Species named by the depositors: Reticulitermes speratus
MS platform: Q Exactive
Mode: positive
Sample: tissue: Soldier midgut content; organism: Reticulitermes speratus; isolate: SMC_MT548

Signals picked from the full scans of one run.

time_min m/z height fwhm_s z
15.58 441.8881 2.3e4 12 -
15.60 296.9708 2.7e4 69 -
15.60 338.0090 2.4e4 28 -
15.63 632.3924 5.0e4 36 -
15.63 480.2342 4.1e4 31 -
15.63 304.2627 4.0e4 11 -
15.63 436.3422 3.4e4 27 -
15.63 828.5166 3.1e4 75 -
15.65 512.3307 3.2e4 63 -
15.65 379.7504 2.3e4 20 -
15.68 233.9598 3.8e4 14 -
15.68 681.2530 2.7e4 15 -
15.68 770.4452 2.6e4 12 -
15.68 385.9910 2.4e4 11 -
15.68 311.9456 2.4e4 78 -
15.70 352.3209 4.9e4 9 -
15.70 354.9146 2.8e4 25 -
15.70 404.3370 2.6e4 20 -
15.70 230.1238 2.4e4 43 -
15.73 474.1355 3.3e4 70 -
15.75 530.2855 2.6e4 11 -
15.78 435.3947 4.5e4 12 -
15.78 396.3108 3.1e4 13 -
15.82 331.9739 4.5e4 30 -
15.82 330.9157 3.5e4 13 -
15.85 389.2831 4.3e4 10 -
15.85 960.5954 2.5e4 24 -
15.88 372.2567 6.9e4 11 -
15.88 346.9844 2.9e4 185 -
15.91 436.3420 2.5e4 8 -
15.94 573.9003 7.7e4 30 -
15.94 285.2213 6.8e4 10 1
15.94 513.8438 4.5e4 12 -
15.94 828.5167 3.2e4 119 -
15.97 304.2299 5.9e4 57 -
15.99 784.4901 2.8e4 88 -
15.99 687.2020 2.5e4 44 -
15.99 327.9534 2.3e4 22 -
16.01 653.4149 3.1e4 59 -
16.01 555.3536 2.6e4 19 -
